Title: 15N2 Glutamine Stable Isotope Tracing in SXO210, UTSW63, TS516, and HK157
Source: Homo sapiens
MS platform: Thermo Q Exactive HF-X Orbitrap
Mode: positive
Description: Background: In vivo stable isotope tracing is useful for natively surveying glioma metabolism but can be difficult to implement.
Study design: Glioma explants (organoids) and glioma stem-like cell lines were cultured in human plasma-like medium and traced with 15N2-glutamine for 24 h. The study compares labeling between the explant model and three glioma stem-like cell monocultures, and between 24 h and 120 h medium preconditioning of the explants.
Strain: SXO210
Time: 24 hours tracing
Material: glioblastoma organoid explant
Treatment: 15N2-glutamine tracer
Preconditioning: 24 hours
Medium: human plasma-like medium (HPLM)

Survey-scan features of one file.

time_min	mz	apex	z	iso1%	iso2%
7.35	122.073	8.2e4	-	-	-
7.35	250.177	8.1e4	-	-	-
7.35	128.081	7.1e4	-	-	-
7.35	383.216	6.4e4	-	-	-
7.35	400.886	6.0e4	-	-	-
7.35	354.857	6.0e4	-	-	-
7.35	224.127	5.9e4	-	-	-
7.35	81.070	5.8e4	-	-	-
7.35	113.090	5.8e4	-	-	-
7.35	117.066	5.3e4	-	-	-
7.35	314.145	4.2e4	-	-	-
7.35	159.076	3.9e4	-	-	-
7.35	283.174	3.6e4	-	-	-
7.35	266.151	3.3e4	-	-	-
7.37	304.898	1.1e5	-	-	-
7.37	148.096	7.7e4	-	-	-
7.37	70.065	6.5e4	-	-	-
7.37	166.053	5.0e4	-	-	-
7.37	212.037	4.2e4	-	-	-
7.37	238.127	3.7e4	-	-	-
7.37	542.815	3.4e4	-	-	-
7.39	111.055	1.7e5	-	-	-
7.39	122.057	1.3e5	-	-	-
7.39	113.071	1.2e5	-	-	-
7.39	139.086	7.0e4	-	-	-
7.39	239.148	6.0e4	-	-	-
7.39	151.096	5.0e4	-	-	-
7.39	144.065	5.0e4	-	-	-
7.39	147.076	3.7e4	-	-	-
7.39	228.089	3.6e4	-	-	-
7.39	123.079	3.2e4	-	-	-
7.39	168.113	3.2e4	-	-	-
7.41	128.070	7.1e4	-	-	-
7.41	385.127	5.9e4	-	-	-
7.41	112.075	5.9e4	-	-	-
7.41	94.065	5.0e4	-	-	-
7.41	142.097	5.0e4	-	-	-
7.41	158.081	4.7e4	-	-	-
7.42	338.882	1.7e5	-	-	-
7.42	176.091	1.0e5	-	-	-
7.42	113.034	8.5e4	-	-	-
7.42	442.856	6.3e4	-	-	-
7.42	118.065	5.2e4	-	-	-
7.42	294.876	5.2e4	-	-	-
7.42	377.227	5.1e4	-	-	-
7.42	213.094	4.1e4	-	-	-
7.42	139.111	4.0e4	-	-	-
7.42	190.071	3.4e4	-	-	-
7.44	313.113	4.9e4	-	-	-
7.44	214.179	4.5e4	-	-	-
7.44	513.943	4.0e4	-	-	-
7.44	82.945	3.9e4	-	-	-
7.44	212.152	3.4e4	-	-	-
7.44	376.896	3.1e4	-	-	-
7.46	252.143	3.7e5	-	-	-
7.46	164.091	2.2e5	-	-	-
7.46	111.091	7.1e4	-	-	-
7.46	405.198	6.7e4	-	-	-
7.46	84.081	5.6e4	-	-	-
7.46	247.139	4.6e4	-	-	-
7.46	100.039	4.4e4	-	-	-
7.48	231.022	8.3e4	-	-	-
7.48	200.058	7.2e4	-	-	-
7.48	388.252	4.5e4	-	-	-
7.48	98.071	4.5e4	-	-	-
7.48	261.107	3.4e4	-	-	-
7.48	281.050	3.1e4	-	-	-
7.50	166.107	2.4e5	-	-	-
7.50	396.841	5.5e4	-	-	-
7.50	221.149	5.2e4	-	-	-
7.50	303.902	3.6e4	-	-	-
7.50	115.094	3.6e4	-	-	-
7.52	75.100	3.7e4	-	-	-
7.56	228.195	2.2e5	-	-	-
7.58	262.200	2.8e5	-	-	-
7.58	86.060	2.5e5	-	-	-
7.58	97.039	1.7e5	-	-	-
7.60	124.087	6.8e5	-	-	-
7.60	225.239	6.8e5	-	-	-
7.60	463.144	5.2e5	-	-	-
7.60	429.087	4.8e5	-	-	-
7.60	295.102	4.0e5	-	-	-
7.62	131.678	7.8e5	-	-	-
7.64	131.660	2.7e5	-	-	-
7.65	296.064	7.4e5	-	-	-
7.65	210.053	6.4e5	-	-	-
7.65	87.079	4.4e5	-	-	-
7.65	300.468	3.9e5	-	-	-
7.65	248.058	2.7e5	-	-	-
7.65	192.014	2.7e5	-	-	-
7.67	262.127	7.5e5	-	-	-
7.67	176.040	4.9e5	-	-	-
7.67	249.155	3.2e5	-	-	-
7.67	300.470	2.9e5	-	-	-
7.67	115.050	2.9e5	-	-	-
7.67	136.048	2.8e5	-	-	-
7.67	77.799	1.7e5	-	-	-
7.69	336.086	2.8e5	-	-	-
7.69	77.811	2.3e5	-	-	-
7.71	170.032	4.4e5	-	-	-
7.71	221.083	4.3e5	-	-	-
7.73	447.115	3.5e5	-	-	-
7.75	102.055	3.4e5	-	-	-
7.75	385.152	2.4e5	-	-	-
7.77	125.071	4.6e5	-	-	-
7.77	369.120	1.8e5	-	-	-
7.77	157.097	1.6e5	-	-	-
7.79	80.948	8.4e5	-	-	-
7.79	112.895	4.6e5	-	-	-
7.79	230.139	2.8e5	-	-	-
7.79	106.077	2.6e5	-	-	-
7.79	114.893	1.5e5	-	-	-
7.81	214.090	5.3e5	-	-	-
7.81	180.086	2.2e5	-	-	-
7.83	177.043	1.8e5	-	-	-
7.83	336.052	1.5e5	-	-	-
7.83	88.074	1.4e5	-	-	-
7.84	106.080	5.1e5	-	-	-
7.84	719.055	4.6e5	-	-	-
7.84	338.049	2.8e5	-	-	-
7.84	340.046	2.4e5	-	-	-
7.84	707.073	2.3e5	-	-	-
7.84	179.040	2.2e5	-	-	-
7.84	76.039	1.8e5	-	-	-
7.84	285.046	1.8e5	-	-	-
7.84	150.093	1.1e5	-	-	-
7.86	156.984	2.1e5	-	-	-
7.86	106.045	1.8e5	-	-	-
7.86	283.049	1.4e5	-	-	-
7.86	111.055	1.4e5	-	-	-
7.88	128.017	5.6e5	-	-	-
7.88	146.092	2.2e5	-	-	-
7.88	143.048	2.1e5	-	-	-
7.88	127.050	1.7e5	-	-	-
7.90	106.080	7.4e5	-	-	-
7.90	92.016	4.2e5	-	-	-
7.90	198.010	2.4e5	-	-	-
7.90	167.048	2.3e5	-	-	-
7.90	95.085	8.9e4	-	-	-
7.90	137.046	8.6e4	-	-	-
7.92	167.033	8.0e5	-	-	-
7.92	106.093	7.7e5	-	-	-
7.92	148.003	5.4e5	-	-	-
7.92	185.959	3.5e5	-	-	-
7.92	150.026	2.5e5	-	-	-
7.92	98.919	2.3e5	-	-	-
7.92	128.070	1.5e5	-	-	-
7.92	310.200	1.2e5	-	-	-
7.92	114.055	9.5e4	-	-	-
7.94	169.985	4.9e5	-	-	-
7.94	317.173	2.3e5	-	-	-
7.94	223.064	2.0e5	-	-	-
7.94	874.070	1.6e5	-	-	-
7.94	159.112	1.5e5	-	-	-
7.94	146.081	9.7e4	-	-	-
7.96	107.083	7.5e5	-	-	-
7.96	313.982	7.3e5	-	-	-
7.96	80.948	6.0e5	-	-	-
7.96	103.065	5.7e5	-	-	-
7.96	225.238	5.7e5	-	-	-
7.96	172.073	5.3e5	-	-	-
7.96	402.178	4.1e5	-	-	-
7.96	105.799	3.0e5	-	-	-
7.96	106.374	2.8e5	-	-	-
7.96	80.049	2.5e5	-	-	-
7.96	151.074	2.4e5	-	-	-
7.96	103.052	2.2e5	-	-	-
7.96	328.159	1.2e5	-	-	-
7.96	100.075	1.2e5	-	-	-
7.96	195.122	1.1e5	-	-	-
7.96	207.016	9.2e4	-	-	-
7.98	171.052	3.1e5	-	-	-
7.98	82.945	2.7e5	-	-	-
7.98	419.314	2.4e5	-	-	-
7.98	187.026	2.2e5	-	-	-
7.98	70.066	2.0e5	-	-	-
7.98	334.911	2.0e5	-	-	-
7.98	313.142	1.9e5	-	-	-
7.98	311.133	1.1e5	-	-	-
8.00	96.922	5.5e5	-	-	-
8.00	355.069	2.0e5	-	-	-
8.00	169.058	1.2e5	-	-	-
8.00	279.092	1.2e5	-	-	-
8.00	257.148	8.5e4	-	-	-
8.02	149.074	4.9e5	-	-	-
8.02	193.034	3.3e5	-	-	-
8.02	209.008	3.0e5	-	-	-
8.02	101.071	1.9e5	-	-	-
8.02	149.081	1.6e5	-	-	-
8.02	151.116	1.6e5	-	-	-
8.02	104.016	1.5e5	-	-	-
8.03	106.095	4.0e5	-	-	-
8.03	149.036	3.7e5	-	-	-
8.03	325.051	3.7e5	-	-	-
8.03	91.054	3.0e5	-	-	-
8.03	149.075	2.5e5	-	-	-
8.03	171.076	1.8e5	-	-	-
8.03	152.047	1.7e5	-	-	-
8.03	208.169	1.5e5	-	-	-
8.03	322.076	1.4e5	-	-	-
